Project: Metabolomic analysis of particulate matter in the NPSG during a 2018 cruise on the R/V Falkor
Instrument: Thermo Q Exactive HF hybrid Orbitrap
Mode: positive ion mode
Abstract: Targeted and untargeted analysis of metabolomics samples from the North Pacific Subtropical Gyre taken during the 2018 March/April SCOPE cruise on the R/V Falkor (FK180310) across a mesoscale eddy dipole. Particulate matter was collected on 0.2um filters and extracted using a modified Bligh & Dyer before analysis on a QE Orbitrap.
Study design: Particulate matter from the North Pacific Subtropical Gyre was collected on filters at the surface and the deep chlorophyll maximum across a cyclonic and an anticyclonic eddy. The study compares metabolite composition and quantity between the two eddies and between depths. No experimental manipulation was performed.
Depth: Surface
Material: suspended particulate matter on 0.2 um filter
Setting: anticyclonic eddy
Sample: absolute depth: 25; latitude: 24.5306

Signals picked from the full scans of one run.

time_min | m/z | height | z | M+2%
0.04 | 84.045 | 8.8e5 | 1 | -
0.08 | 214.090 | 3.3e7 | 1 | 4
0.09 | 62.025 | 1.7e7 | - | -
0.09 | 236.072 | 3.0e6 | - | -
0.11 | 88.024 | 1.6e7 | - | -
0.11 | 85.077 | 1.3e7 | - | -
0.11 | 83.061 | 4.3e6 | - | -
0.11 | 126.103 | 3.9e6 | - | -
0.11 | 101.071 | 3.1e6 | - | -
0.11 | 84.056 | 2.4e6 | - | -
0.11 | 99.056 | 1.2e6 | - | -
0.11 | 122.072 | 1.2e6 | - | -
0.11 | 110.059 | 8.1e5 | - | -
0.11 | 95.061 | 7.7e5 | - | -
0.11 | 126.066 | 7.4e5 | - | -
0.11 | 105.043 | 6.6e5 | - | -
0.11 | 76.040 | 4.8e5 | - | -
0.11 | 117.066 | 3.9e5 | - | -
0.12 | 111.092 | 3.2e8 | - | -
0.12 | 88.076 | 3.6e7 | - | -
0.12 | 114.092 | 2.0e7 | - | -
0.12 | 96.081 | 2.0e7 | - | -
0.12 | 87.092 | 1.2e7 | 1 | -
0.12 | 112.076 | 1.0e7 | - | -
0.12 | 74.097 | 9.6e6 | 1 | -
0.12 | 186.944 | 8.5e6 | - | -
0.12 | 70.066 | 7.6e6 | - | -
0.12 | 98.097 | 5.1e6 | - | -
0.12 | 130.086 | 3.6e6 | - | -
0.12 | 97.077 | 2.9e6 | - | -
0.12 | 86.061 | 2.7e6 | - | -
0.12 | 116.107 | 1.6e6 | - | -
0.12 | 100.113 | 1.5e6 | - | -
0.12 | 94.066 | 9.4e5 | - | -
0.12 | 60.045 | 8.4e5 | - | -
0.12 | 360.878 | 8.2e5 | - | -
0.12 | 99.092 | 6.8e5 | - | -
0.12 | 109.076 | 6.8e5 | - | -
0.12 | 231.116 | 5.4e5 | - | -
0.12 | 75.056 | 4.0e5 | - | -
0.14 | 72.081 | 3.8e7 | 1 | -
0.14 | 98.072 | 1.5e7 | - | -
0.14 | 124.087 | 1.4e7 | - | -
0.14 | 179.093 | 1.2e7 | - | -
0.14 | 137.082 | 1.8e6 | - | -
0.14 | 138.969 | 1.2e6 | - | -
0.14 | 80.050 | 1.1e6 | - | -
0.14 | 136.971 | 1.1e6 | - | -
0.14 | 113.071 | 9.3e5 | - | -
0.14 | 149.082 | 8.3e5 | - | -
0.14 | 167.093 | 6.5e5 | - | -
0.14 | 178.109 | 5.5e5 | - | -
0.14 | 93.022 | 4.0e5 | - | -
0.15 | 274.910 | 4.8e7 | 1 | 1
0.15 | 340.882 | 2.6e7 | 1 | 2
0.15 | 380.875 | 1.6e7 | 1 | 2
0.15 | 318.900 | 1.1e7 | 1 | -
0.15 | 446.847 | 1.0e7 | 1 | 2
0.15 | 296.918 | 7.9e6 | - | -
0.15 | 402.883 | 7.6e6 | - | -
0.15 | 424.864 | 6.0e6 | - | -
0.15 | 486.839 | 5.6e6 | 1 | -
0.15 | 486.865 | 5.0e6 | - | -
0.15 | 552.811 | 4.7e6 | - | -
0.15 | 380.900 | 4.5e6 | - | -
0.15 | 526.884 | 4.4e6 | - | -
0.15 | 570.847 | 4.2e6 | 1 | -
0.15 | 632.848 | 4.2e6 | 1 | -
0.15 | 464.883 | 3.9e6 | 1 | -
0.15 | 548.866 | 3.9e6 | 1 | -
0.15 | 716.830 | 3.8e6 | 1 | -
0.15 | 208.939 | 3.2e6 | - | -
0.15 | 654.830 | 3.1e6 | 1 | -
0.15 | 508.847 | 2.8e6 | - | -
0.15 | 592.829 | 2.5e6 | - | -
0.15 | 212.936 | 2.5e6 | - | -
0.15 | 314.903 | 2.4e6 | - | -
0.15 | 800.813 | 2.3e6 | 1 | -
0.15 | 610.866 | 1.9e6 | - | -
0.15 | 658.776 | 1.8e6 | - | -
0.15 | 676.811 | 1.8e6 | - | -
0.15 | 614.811 | 1.7e6 | - | -
0.15 | 738.812 | 1.7e6 | - | -
0.15 | 694.848 | 1.5e6 | - | -
0.15 | 358.919 | 1.5e6 | - | -
0.15 | 698.795 | 1.5e6 | - | -
0.15 | 592.803 | 1.4e6 | - | -
0.15 | 601.847 | 1.4e6 | - | -
0.15 | 674.839 | 1.4e6 | - | -
0.15 | 822.795 | 1.4e6 | - | -
0.15 | 685.830 | 1.3e6 | - | -
0.15 | 727.821 | 1.3e6 | - | -
0.15 | 758.822 | 1.2e6 | - | -
0.15 | 769.812 | 1.2e6 | - | -
0.15 | 884.795 | 1.2e6 | - | -
0.15 | 643.839 | 1.2e6 | - | -
0.15 | 420.867 | 1.1e6 | - | -
0.15 | 778.831 | 1.1e6 | - | -
0.15 | 811.804 | 1.0e6 | - | -
0.15 | 720.775 | 9.4e5 | - | -
0.15 | 292.876 | 9.3e5 | - | -
0.15 | 696.821 | 9.3e5 | - | -
0.15 | 842.804 | 8.9e5 | - | -
0.15 | 590.857 | 8.9e5 | - | -
0.15 | 151.098 | 8.4e5 | - | -
0.15 | 358.893 | 8.4e5 | - | -
0.15 | 782.776 | 8.1e5 | - | -
0.15 | 612.839 | 7.9e5 | - | -
0.15 | 764.739 | 7.9e5 | - | -
0.15 | 110.072 | 7.8e5 | - | -
0.15 | 853.794 | 7.6e5 | - | -
0.15 | 581.838 | 7.6e5 | - | -
0.15 | 760.793 | 7.6e5 | - | -
0.15 | 354.895 | 6.7e5 | - | -
0.15 | 665.820 | 6.6e5 | - | -
0.15 | 705.839 | 6.5e5 | - | -
0.15 | 747.831 | 6.3e5 | - | -
0.15 | 541.819 | 6.1e5 | - | -
0.15 | 804.759 | 6.0e5 | - | -
0.15 | 157.084 | 5.8e5 | - | -
0.15 | 442.901 | 5.8e5 | - | -
0.15 | 707.811 | 5.7e5 | - | -
0.15 | 163.098 | 5.7e5 | - | -
0.15 | 539.847 | 5.5e5 | - | -
0.15 | 621.856 | 5.4e5 | - | -
0.15 | 332.869 | 5.3e5 | - | -
0.15 | 165.114 | 5.2e5 | - | -
0.15 | 780.802 | 5.1e5 | - | -
0.15 | 108.056 | 4.9e5 | - | -
0.15 | 528.855 | 4.5e5 | - | -
0.15 | 177.113 | 4.4e5 | - | -
0.15 | 623.829 | 4.1e5 | - | -
0.15 | 864.785 | 4.0e5 | - | -
0.15 | 497.855 | 4.0e5 | - | -
0.15 | 154.098 | 4.0e5 | - | -
0.15 | 171.099 | 4.0e5 | - | -
0.15 | 138.103 | 3.9e5 | - | -
0.15 | 125.071 | 3.7e5 | - | -
0.17 | 128.954 | 2.2e8 | 1 | 1
0.17 | 234.918 | 5.6e7 | 1 | 1
0.17 | 168.946 | 2.7e7 | 1 | -
0.17 | 62.982 | 2.5e7 | - | -
0.17 | 144.928 | 3.8e6 | - | -
0.17 | 252.928 | 1.8e6 | - | -
0.17 | 250.892 | 1.5e6 | - | -
0.17 | 290.884 | 1.5e6 | - | -
0.17 | 184.920 | 6.3e5 | - | -
0.23 | 364.233 | 4.2e5 | - | -
0.27 | 296.046 | 7.2e6 | - | -
0.27 | 269.035 | 8.8e5 | - | -
0.27 | 96.081 | 5.7e5 | - | -
0.27 | 306.191 | 4.3e5 | - | -
0.27 | 362.217 | 3.7e5 | - | -
0.29 | 350.217 | 3.8e5 | - | -
0.33 | 341.104 | 7.1e5 | - | -
0.36 | 64.017 | 3.0e6 | - | -
0.41 | 118.087 | 6.6e5 | - | -
0.41 | 309.041 | 3.9e5 | - | -
0.45 | 100.076 | 9.4e5 | - | -
0.51 | 352.233 | 3.8e5 | - | -
1.78 | 172.133 | 7.3e5 | 1 | -
1.78 | 109.102 | 6.3e5 | - | -
1.78 | 432.281 | 3.9e5 | 1 | -
1.81 | 388.254 | 6.6e5 | 1 | -
1.83 | 226.180 | 7.1e5 | 1 | -
1.83 | 244.191 | 4.8e5 | 1 | -
1.86 | 344.228 | 1.1e6 | 1 | -
1.89 | 300.202 | 1.2e6 | 1 | -
1.89 | 283.175 | 6.4e5 | - | -
1.97 | 239.149 | 1.5e6 | 1 | -
1.97 | 190.957 | 5.8e5 | - | -
1.97 | 188.958 | 5.6e5 | - | -
1.97 | 397.912 | 5.4e5 | - | -
1.97 | 256.176 | 5.4e5 | - | -
1.97 | 399.912 | 4.6e5 | - | -
2.00 | 100.076 | 1.1e6 | - | -
2.00 | 118.065 | 5.3e5 | - | -
2.03 | 195.123 | 1.7e6 | 1 | -
2.04 | 183.102 | 7.2e5 | 1 | -
2.04 | 95.086 | 6.3e5 | 1 | -
2.04 | 186.113 | 5.1e5 | - | -
2.04 | 227.128 | 4.8e5 | 1 | -
2.04 | 137.096 | 4.6e5 | - | -
2.06 | 138.091 | 5.4e6 | 1 | -
2.09 | 202.180 | 4.4e5 | 1 | -
2.09 | 124.076 | 3.7e5 | - | -
2.11 | 120.973 | 1.3e6 | 1 | 14
2.11 | 124.041 | 7.0e5 | - | -
2.14 | 152.071 | 1.8e6 | 1 | -
2.17 | 151.097 | 9.6e5 | 1 | -
2.17 | 168.123 | 4.3e5 | - | -
2.31 | 223.094 | 4.1e5 | - | -
2.31 | 200.128 | 3.6e5 | - | -
2.32 | 182.118 | 1.2e6 | 1 | -
2.51 | 123.055 | 3.9e5 | - | -
2.83 | 170.118 | 5.1e5 | - | -
2.86 | 188.128 | 3.8e5 | - | -
2.95 | 146.980 | 1.1e6 | - | -
2.95 | 252.109 | 6.3e5 | - | -
3.01 | 144.982 | 2.4e6 | 1 | -
